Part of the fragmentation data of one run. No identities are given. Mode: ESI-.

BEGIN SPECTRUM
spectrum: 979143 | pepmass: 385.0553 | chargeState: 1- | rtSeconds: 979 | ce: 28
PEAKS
101.0184 0.01; 103.0001 1.00; 104.0048 0.02; 105.0007 0.03
113.0123 0.01; 113.0560 0.01; 119.0256 0.02; 129.0163 0.02
147.0266 0.09; 175.0359 0.02; 191.0166 0.09; 193.0315 0.13
194.0320 0.02; 282.8549 0.01
END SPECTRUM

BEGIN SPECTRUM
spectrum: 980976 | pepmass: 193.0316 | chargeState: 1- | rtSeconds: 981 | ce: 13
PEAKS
101.0200 0.07; 103.0014 1.00; 105.0061 0.17; 109.0222 0.02
129.0149 0.32; 134.9707 0.08; 141.0133 0.08; 158.8136 0.05
158.8398 0.18; 159.0282 0.05; 160.8381 0.51; 177.0386 0.06
193.0287 0.10
END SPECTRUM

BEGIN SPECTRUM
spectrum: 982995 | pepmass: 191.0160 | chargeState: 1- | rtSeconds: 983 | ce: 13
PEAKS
101.0025 0.03; 103.0005 1.00; 104.0059 0.05; 114.9932 0.04
129.0077 0.04; 158.8401 0.05; 160.8391 0.03
END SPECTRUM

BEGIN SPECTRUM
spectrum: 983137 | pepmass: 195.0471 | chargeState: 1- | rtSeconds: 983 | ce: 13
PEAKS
101.0220 0.04; 103.0000 0.06; 129.0160 0.17; 130.0185 0.02
160.8385 1.00; 161.8243 0.02; 162.8345 0.45; 163.8326 0.04
177.0351 0.01; 195.0480 0.21
END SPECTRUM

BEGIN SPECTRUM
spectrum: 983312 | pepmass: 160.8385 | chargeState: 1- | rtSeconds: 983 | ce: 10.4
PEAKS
160.8397 1.00
END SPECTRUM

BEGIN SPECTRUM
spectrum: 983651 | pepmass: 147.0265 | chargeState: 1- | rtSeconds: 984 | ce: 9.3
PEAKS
137.8551 0.38; 147.0254 1.00
END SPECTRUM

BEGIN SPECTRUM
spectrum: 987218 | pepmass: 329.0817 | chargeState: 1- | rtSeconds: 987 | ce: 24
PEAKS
101.0214 0.57; 105.0324 0.18; 113.0212 0.22; 122.0337 0.29
123.0406 0.51; 125.0169 0.27; 151.0000 0.36; 169.0106 1.00
211.0124 0.18; 211.0560 0.18; 222.1542 0.30; 227.0301 0.18
248.0862 0.24; 271.0431 0.20
END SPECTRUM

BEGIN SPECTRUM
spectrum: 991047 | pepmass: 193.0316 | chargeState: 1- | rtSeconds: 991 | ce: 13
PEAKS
101.0204 0.15; 103.0008 1.00; 104.0050 0.06; 105.0061 0.16
117.0129 0.08; 129.0164 0.17; 158.8434 0.07; 159.0282 0.04
160.8389 0.59; 162.8327 0.02; 175.0396 0.03; 177.0306 0.07
193.0313 0.03
END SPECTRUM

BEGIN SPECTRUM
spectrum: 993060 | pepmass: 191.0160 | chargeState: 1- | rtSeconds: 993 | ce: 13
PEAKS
101.0200 0.03; 103.0001 1.00; 119.0100 0.01; 120.9370 0.02
129.0318 0.02; 158.8370 0.05; 174.9937 0.02; 175.0396 0.03
END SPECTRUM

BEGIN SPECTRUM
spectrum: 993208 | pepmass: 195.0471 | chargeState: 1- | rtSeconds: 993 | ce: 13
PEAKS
101.0236 0.03; 129.0153 0.09; 134.9560 0.02; 148.8806 0.01
149.0170 0.02; 158.8394 0.03; 160.8371 1.00; 162.8352 0.54
163.8370 0.02; 178.8794 0.01; 195.0487 0.12
END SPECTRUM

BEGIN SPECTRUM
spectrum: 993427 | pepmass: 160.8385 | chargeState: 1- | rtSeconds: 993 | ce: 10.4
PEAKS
117.0166 0.05; 118.0283 0.15; 119.0059 0.17; 121.0370 0.09
135.0451 0.24; 160.8379 1.00
END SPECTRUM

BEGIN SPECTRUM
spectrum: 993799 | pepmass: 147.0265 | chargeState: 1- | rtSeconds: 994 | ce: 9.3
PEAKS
118.8926 1.00
END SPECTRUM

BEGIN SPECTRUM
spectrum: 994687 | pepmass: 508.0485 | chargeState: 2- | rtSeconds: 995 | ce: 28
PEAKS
102.9988 0.07; 263.9945 0.07; 406.0586 0.06; 420.0659 0.30
420.5721 0.18; 421.0694 0.06; 767.1454 0.07; 811.1351 0.08
812.1426 0.14; 813.1445 0.06; 840.0353 0.06; 840.1388 1.00
841.1418 0.53; 842.1484 0.17
END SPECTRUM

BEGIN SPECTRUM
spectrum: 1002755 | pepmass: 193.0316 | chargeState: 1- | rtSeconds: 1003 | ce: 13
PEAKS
100.0081 0.07; 102.9990 1.00; 104.0049 0.20; 129.0124 0.27
138.9082 0.04; 158.8438 0.04; 159.0238 0.09; 160.8380 0.80
161.8288 0.19; 175.0397 0.11; 176.8964 0.05; 177.0399 0.10
END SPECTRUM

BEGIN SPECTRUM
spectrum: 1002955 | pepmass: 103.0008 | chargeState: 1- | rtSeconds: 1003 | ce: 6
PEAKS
102.9999 1.00
END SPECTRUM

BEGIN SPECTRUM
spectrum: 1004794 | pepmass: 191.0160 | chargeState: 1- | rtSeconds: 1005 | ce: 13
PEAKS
100.9955 0.02; 103.0004 1.00; 113.0027 0.07; 113.0216 0.05
119.0100 0.02; 129.0163 0.10; 175.0304 0.01
END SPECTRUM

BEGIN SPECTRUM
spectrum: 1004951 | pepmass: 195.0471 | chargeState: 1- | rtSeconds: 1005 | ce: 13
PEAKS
101.0188 0.05; 105.0044 0.06; 110.9869 0.06; 129.0158 0.19
134.9722 0.03; 149.9891 0.06; 151.0856 0.04; 158.8405 0.04
160.8383 1.00; 162.8169 0.11; 162.8350 0.32; 163.8104 0.07
177.0173 0.02; 195.0454 0.16
END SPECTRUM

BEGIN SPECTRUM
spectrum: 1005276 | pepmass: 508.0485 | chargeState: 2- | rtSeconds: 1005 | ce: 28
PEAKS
125.0180 0.06; 337.3697 0.06; 419.9984 0.06; 420.0689 0.23
420.5709 0.20; 421.0695 0.07; 795.1400 0.06; 811.1367 0.09
812.1420 0.11; 840.1397 1.00; 841.0420 0.06; 841.1423 0.64
842.1433 0.09; 843.1544 0.06
END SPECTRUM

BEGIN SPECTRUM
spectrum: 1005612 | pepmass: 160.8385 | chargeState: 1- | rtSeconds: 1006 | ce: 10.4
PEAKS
118.0244 0.17; 119.0101 0.27; 119.0290 0.20; 121.0192 0.34
136.8669 0.15; 143.0340 0.14; 145.8923 0.04; 160.8367 1.00
END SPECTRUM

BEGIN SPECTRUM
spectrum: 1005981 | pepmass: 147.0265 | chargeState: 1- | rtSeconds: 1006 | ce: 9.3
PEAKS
102.9824 1.00; 118.8923 0.69
END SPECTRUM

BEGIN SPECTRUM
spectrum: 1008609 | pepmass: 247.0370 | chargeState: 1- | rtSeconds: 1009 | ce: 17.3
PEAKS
110.9846 0.32; 111.0053 1.00; 112.0121 0.27; 116.9611 0.31
123.1409 0.36; 128.9938 0.74; 155.9869 0.33; 157.0235 0.31
157.9805 0.26; 158.0768 0.21; 162.0267 0.34; 163.0234 0.34
175.0394 0.55; 207.9795 0.23
END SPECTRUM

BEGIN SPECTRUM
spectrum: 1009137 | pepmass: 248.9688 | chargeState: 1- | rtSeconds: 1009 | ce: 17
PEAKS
111.0053 0.05; 111.0787 0.04; 121.0250 0.03; 160.9577 0.05
162.0237 0.03; 162.9995 0.05; 176.0038 0.04; 186.9758 0.05
198.9489 0.06; 203.0079 0.04; 217.9836 0.03; 218.9863 0.04
228.9810 0.04; 248.9675 1.00
END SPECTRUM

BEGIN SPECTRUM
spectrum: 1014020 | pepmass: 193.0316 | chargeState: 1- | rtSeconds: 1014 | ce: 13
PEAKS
101.0202 0.14; 103.0006 1.00; 104.0045 0.08; 119.0138 0.06
129.0163 0.24; 134.0071 0.02; 141.0170 0.10; 158.8418 0.03
160.8381 0.84; 161.8405 0.03; 172.9998 0.05; 175.0304 0.12
177.0109 0.03; 179.8601 0.02
END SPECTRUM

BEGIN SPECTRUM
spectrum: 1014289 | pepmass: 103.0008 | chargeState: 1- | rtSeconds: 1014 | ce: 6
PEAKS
102.9999 1.00
END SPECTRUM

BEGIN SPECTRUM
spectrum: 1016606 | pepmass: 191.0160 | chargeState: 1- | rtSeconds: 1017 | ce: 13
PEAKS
103.0018 1.00; 103.0247 0.02; 111.0053 0.03; 128.9235 0.02
129.0086 0.01; 131.0329 0.03; 160.8380 0.02; 175.0350 0.03
191.0130 0.03
END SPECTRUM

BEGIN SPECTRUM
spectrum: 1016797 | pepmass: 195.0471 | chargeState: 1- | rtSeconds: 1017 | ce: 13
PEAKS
100.0113 0.10; 101.0225 0.08; 106.0255 0.04; 128.9883 0.04
129.0156 0.36; 130.0187 0.08; 141.0095 0.03; 148.0197 0.07
159.8900 0.13; 160.8374 1.00; 162.8349 0.53; 167.0574 0.11
178.8928 0.04; 195.0487 0.64
END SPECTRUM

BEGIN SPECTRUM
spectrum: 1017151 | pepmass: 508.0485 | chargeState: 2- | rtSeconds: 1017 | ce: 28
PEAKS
102.9999 0.07; 118.0279 0.12; 125.0244 0.07; 419.5641 0.11
420.0688 0.27; 420.5759 0.24; 421.0746 0.12; 795.1473 0.07
811.1437 0.07; 812.1453 0.09; 840.0234 0.12; 840.1416 1.00
841.1409 0.62; 842.1516 0.32
END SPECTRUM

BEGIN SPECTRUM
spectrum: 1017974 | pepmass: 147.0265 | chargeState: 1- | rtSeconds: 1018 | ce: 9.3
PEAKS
109.0186 1.00
END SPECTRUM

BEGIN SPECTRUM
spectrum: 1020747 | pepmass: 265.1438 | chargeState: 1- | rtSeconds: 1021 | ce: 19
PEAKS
111.0064 0.70; 112.0057 0.05; 112.9843 0.09; 119.0063 0.09
120.0417 0.06; 133.0133 0.08; 146.9964 0.07; 177.0168 0.15
193.2490 0.08; 195.1716 0.07; 222.0993 0.11; 246.9848 0.09
251.2308 0.06; 265.1429 1.00
END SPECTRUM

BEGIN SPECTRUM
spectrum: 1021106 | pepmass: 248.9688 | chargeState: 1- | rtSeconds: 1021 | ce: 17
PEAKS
103.0027 0.04; 105.0167 0.04; 118.9927 0.03; 140.9801 0.01
177.0588 0.01; 196.9746 0.01; 201.9957 0.02; 206.9841 0.01
207.1702 0.01; 217.9782 0.02; 223.9727 0.02; 228.9850 0.04
236.0099 0.02; 248.9686 1.00
END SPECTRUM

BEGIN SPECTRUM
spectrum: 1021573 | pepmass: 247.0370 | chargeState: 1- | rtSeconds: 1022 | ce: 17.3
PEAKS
111.0006 1.00; 111.0750 0.96; 114.8987 0.62; 115.0388 0.97
129.0175 0.56; 145.0025 0.77; 156.0015 0.34; 161.0016 0.26
175.0344 0.49; 205.2102 0.75; 207.0040 0.53; 228.9711 0.58
229.0070 0.36; 231.9845 0.39
END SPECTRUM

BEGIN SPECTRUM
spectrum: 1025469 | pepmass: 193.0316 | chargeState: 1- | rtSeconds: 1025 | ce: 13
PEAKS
102.0203 0.06; 103.0009 1.00; 104.0024 0.08; 116.9149 0.07
122.9655 0.05; 129.0166 0.61; 134.9722 0.10; 141.0175 0.10
158.8438 0.09; 159.0270 0.07; 160.8369 0.36; 166.0091 0.10
177.0399 0.04; 179.9759 0.11
END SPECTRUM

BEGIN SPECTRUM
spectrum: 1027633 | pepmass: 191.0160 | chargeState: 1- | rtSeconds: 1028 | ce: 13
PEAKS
103.0013 1.00; 104.0017 0.03; 109.9184 0.05; 119.0177 0.02
147.0090 0.07; 148.0515 0.03
END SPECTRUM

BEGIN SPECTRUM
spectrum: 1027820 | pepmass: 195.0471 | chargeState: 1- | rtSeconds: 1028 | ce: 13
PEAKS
100.0079 0.11; 101.0057 0.07; 101.0231 0.11; 112.9546 0.09
119.0140 0.21; 123.0081 0.16; 129.0137 0.75; 134.9729 0.13
159.0238 0.07; 160.8071 0.10; 160.8389 0.67; 162.8354 0.19
163.8994 0.09; 195.0454 1.00
END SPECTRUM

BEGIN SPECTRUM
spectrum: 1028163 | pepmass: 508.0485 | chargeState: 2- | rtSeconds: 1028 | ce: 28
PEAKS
286.0423 0.05; 380.5662 0.07; 383.0701 0.06; 406.0688 0.09
419.5647 0.06; 420.0700 0.33; 420.5697 0.36; 811.1384 0.06
813.0977 0.06; 839.1402 0.05; 839.9960 0.08; 840.1401 1.00
841.1445 0.61; 842.1462 0.21
END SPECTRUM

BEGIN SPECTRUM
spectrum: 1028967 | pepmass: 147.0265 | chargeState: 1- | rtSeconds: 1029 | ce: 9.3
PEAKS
100.0111 0.34; 109.0040 0.87; 126.9911 0.91; 147.0285 1.00
END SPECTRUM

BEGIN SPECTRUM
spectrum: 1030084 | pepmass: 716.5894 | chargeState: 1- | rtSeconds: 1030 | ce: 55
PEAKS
100.0388 0.19; 102.9997 0.20; 113.8970 0.17; 130.0473 0.22
253.2074 0.38; 255.2271 0.50; 265.2085 0.24; 267.2289 0.28
337.3425 1.00; 338.3080 0.19; 383.3490 0.48; 426.3877 0.40
427.3901 0.19; 438.3798 0.25
END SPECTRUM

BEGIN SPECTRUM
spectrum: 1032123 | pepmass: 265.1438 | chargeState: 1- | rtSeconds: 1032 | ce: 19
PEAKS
111.0061 0.57; 112.0069 0.04; 112.9286 0.05; 123.0179 0.06
148.0353 0.09; 170.0238 0.05; 192.9975 0.10; 200.9874 0.04
206.9808 0.10; 217.9714 0.03; 222.0529 0.12; 223.9921 0.05
226.9883 0.03; 265.1420 1.00
END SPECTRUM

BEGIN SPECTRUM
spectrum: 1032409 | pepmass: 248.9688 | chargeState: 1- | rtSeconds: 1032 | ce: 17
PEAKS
102.9999 0.05; 111.0787 0.02; 113.0064 0.03; 119.0066 0.03
136.0098 0.03; 152.0760 0.05; 161.0235 0.03; 164.0335 0.02
181.9804 0.04; 193.0362 0.03; 207.1351 0.03; 228.9744 0.03
229.0070 0.03; 248.9678 1.00
END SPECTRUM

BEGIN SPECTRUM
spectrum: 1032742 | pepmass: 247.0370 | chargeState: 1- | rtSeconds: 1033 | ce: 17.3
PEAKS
102.9992 0.21; 111.0035 0.52; 132.0049 0.26; 137.0267 0.39
164.0689 0.66; 169.0025 0.49; 176.0361 0.48; 179.0052 0.27
190.7695 0.53; 199.0569 1.00; 201.0170 0.39; 207.0034 0.50
221.0567 0.28; 229.0175 0.34
END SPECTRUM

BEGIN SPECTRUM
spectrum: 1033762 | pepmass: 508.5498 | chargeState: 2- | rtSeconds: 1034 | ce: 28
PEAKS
378.2055 0.09; 406.5714 0.11; 420.0714 0.21; 420.5739 0.39
421.0714 0.14; 811.1418 0.20; 812.1436 0.14; 813.1425 0.08
839.1365 0.09; 840.0646 0.08; 840.1381 1.00; 841.1419 0.98
842.1050 0.13; 842.1491 0.23
END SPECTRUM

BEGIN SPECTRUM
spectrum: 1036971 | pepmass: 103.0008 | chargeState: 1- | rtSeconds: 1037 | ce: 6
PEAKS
102.9963 1.00
END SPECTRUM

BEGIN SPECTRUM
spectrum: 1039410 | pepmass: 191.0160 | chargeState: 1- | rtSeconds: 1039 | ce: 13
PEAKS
101.0209 0.03; 103.0008 1.00; 103.1095 0.02; 104.9951 0.02
113.0183 0.06; 129.0160 0.02; 137.0923 0.04; 147.0091 0.09
END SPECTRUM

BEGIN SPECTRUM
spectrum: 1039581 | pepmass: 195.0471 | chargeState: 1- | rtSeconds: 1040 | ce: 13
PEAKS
100.0076 0.12; 101.0205 0.23; 107.0102 0.12; 129.0154 0.72
160.8387 0.11; 162.8357 0.30; 177.0369 0.25; 177.8935 0.08
178.0375 0.16; 195.0474 1.00
END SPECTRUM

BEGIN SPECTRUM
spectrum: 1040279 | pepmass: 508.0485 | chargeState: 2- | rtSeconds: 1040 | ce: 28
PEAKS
103.0004 0.08; 356.6487 0.07; 406.0714 0.16; 406.5773 0.09
420.0701 0.16; 420.5669 0.16; 421.0753 0.10; 796.1506 0.10
811.1352 0.07; 812.1458 0.14; 840.0389 0.08; 840.1375 1.00
841.1447 0.59; 842.1437 0.19
END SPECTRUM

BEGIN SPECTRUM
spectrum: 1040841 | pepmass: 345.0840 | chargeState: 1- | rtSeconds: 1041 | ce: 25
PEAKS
119.0138 1.00; 123.0418 0.13; 125.0212 0.13; 137.9921 0.16
141.0824 0.15; 145.0356 0.12; 161.0324 0.11; 184.0246 0.12
237.0435 0.13; 245.0931 0.22; 253.0324 0.14; 281.0279 0.13
310.9615 0.11; 345.0819 0.71
END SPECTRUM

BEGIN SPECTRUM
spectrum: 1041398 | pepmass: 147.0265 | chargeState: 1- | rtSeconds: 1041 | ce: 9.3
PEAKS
108.0193 1.00; 109.0039 0.77; 119.3179 0.42
END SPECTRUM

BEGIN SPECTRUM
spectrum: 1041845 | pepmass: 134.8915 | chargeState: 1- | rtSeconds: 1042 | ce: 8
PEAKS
100.9224 0.32; 134.8922 1.00
END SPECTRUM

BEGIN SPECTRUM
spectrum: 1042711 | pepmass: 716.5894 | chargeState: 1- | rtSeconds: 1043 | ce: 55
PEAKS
100.0385 0.18; 118.0483 0.37; 130.0451 0.19; 134.9833 0.21
255.2240 0.21; 267.2279 0.25; 285.0199 0.18; 337.3402 1.00
338.3483 0.23; 365.3340 0.25; 383.3469 0.51; 426.3815 0.18
438.3698 0.18; 505.5645 0.19
END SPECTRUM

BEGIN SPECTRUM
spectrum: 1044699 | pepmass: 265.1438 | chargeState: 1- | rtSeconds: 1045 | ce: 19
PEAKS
111.0036 0.04; 112.0091 0.04; 122.0298 0.01; 125.8714 0.04
167.9540 0.06; 168.9616 0.06; 265.1439 1.00
END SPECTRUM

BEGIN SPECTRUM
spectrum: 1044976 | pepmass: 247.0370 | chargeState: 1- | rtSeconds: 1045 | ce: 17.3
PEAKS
110.9980 0.56; 111.0751 0.85; 112.0717 0.23; 168.9849 1.00
175.0055 0.10; 175.0396 0.64; 176.0081 0.62; 188.9794 0.36
205.1566 0.75; 212.8875 0.41
END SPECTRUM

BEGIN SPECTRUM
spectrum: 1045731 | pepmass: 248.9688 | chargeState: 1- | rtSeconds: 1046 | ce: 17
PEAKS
101.0200 0.03; 102.9968 0.03; 111.0249 0.01; 134.0353 0.02
159.0209 0.05; 175.0396 0.04; 176.0365 0.03; 198.9489 0.03
205.1199 0.02; 205.1555 0.06; 217.9827 0.05; 228.9706 0.02
248.9668 1.00
END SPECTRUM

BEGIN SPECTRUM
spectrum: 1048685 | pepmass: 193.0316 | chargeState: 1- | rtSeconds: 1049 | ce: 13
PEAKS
101.0058 0.11; 103.0007 1.00; 104.0026 0.12; 105.0026 0.09
117.0053 0.06; 123.0396 0.10; 129.0144 0.51; 134.9722 0.07
159.0282 0.11; 159.8900 0.06; 160.8394 0.07; 176.8939 0.07
177.0283 0.18; 177.8935 0.06
END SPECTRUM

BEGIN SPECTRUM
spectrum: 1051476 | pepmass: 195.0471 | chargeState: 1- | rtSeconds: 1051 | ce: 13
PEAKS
103.9648 0.30; 116.9037 0.13; 118.9761 0.33; 123.0440 0.14
129.0130 0.59; 134.9689 0.27; 154.9446 0.11; 159.0238 0.09
159.8893 0.35; 160.8424 0.17; 160.8908 0.16; 176.8872 0.20
195.0463 1.00
END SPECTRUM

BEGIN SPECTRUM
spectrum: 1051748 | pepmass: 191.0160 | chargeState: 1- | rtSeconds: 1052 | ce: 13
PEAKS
103.0006 1.00; 105.0131 0.04; 146.9972 0.03; 158.8395 0.02
159.0238 0.02; 165.0291 0.03; 174.8965 0.03; 175.0367 0.07
END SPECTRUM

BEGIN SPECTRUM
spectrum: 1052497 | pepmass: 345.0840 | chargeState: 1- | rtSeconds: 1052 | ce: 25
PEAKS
119.0135 1.00; 125.0950 0.14; 126.0287 0.16; 164.9808 0.20
192.9877 0.18; 197.1847 0.15; 209.0455 0.17; 216.0380 0.14
230.0145 0.15; 245.0881 0.37; 254.0381 0.20; 274.8808 0.21
305.9949 0.22; 345.0814 0.75
END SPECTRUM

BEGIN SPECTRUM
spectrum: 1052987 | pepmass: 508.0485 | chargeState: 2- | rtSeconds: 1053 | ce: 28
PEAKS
118.0215 0.07; 140.0226 0.07; 297.1467 0.07; 362.3199 0.07
420.0684 0.41; 420.5765 0.13; 458.5560 0.06; 796.1498 0.07
811.1342 0.17; 812.1545 0.10; 840.1388 1.00; 841.0496 0.08
841.1409 0.48; 842.1406 0.17
END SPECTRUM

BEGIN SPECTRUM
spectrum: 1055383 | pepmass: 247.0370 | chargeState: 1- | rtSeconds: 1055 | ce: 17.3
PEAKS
110.1497 0.48; 111.0053 1.00; 160.0486 0.91; 175.0559 0.24
222.1562 0.79
END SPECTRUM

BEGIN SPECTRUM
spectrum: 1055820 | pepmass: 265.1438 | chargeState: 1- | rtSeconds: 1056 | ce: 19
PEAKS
110.9968 0.03; 112.0064 0.04; 119.0139 0.03; 129.0144 0.03
133.0254 0.11; 141.0835 0.09; 154.9448 0.10; 165.0381 0.10
172.9514 0.09; 173.8026 0.03; 214.9092 0.06; 232.0631 0.10
247.1191 0.03; 265.1429 1.00
END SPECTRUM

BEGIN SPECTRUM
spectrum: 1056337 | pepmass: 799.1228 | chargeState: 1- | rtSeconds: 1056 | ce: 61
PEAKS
107.0335 0.08; 108.0207 0.10; 290.0296 0.15; 488.9829 0.07
528.0741 0.57; 529.0588 0.08; 529.0781 0.11; 575.0975 0.07
576.1101 0.09; 604.0342 0.13; 604.1080 1.00; 605.1119 0.48
606.1144 0.09; 711.1424 0.17
END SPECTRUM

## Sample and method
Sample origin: Homo sapiens
MS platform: Agilent 6550 QTOF
Method: HILIC negative mode
Material: follicular fluid
Clinical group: unexplained infertility
Sample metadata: sample source: Follicular fluid; fertility status: UI
Title: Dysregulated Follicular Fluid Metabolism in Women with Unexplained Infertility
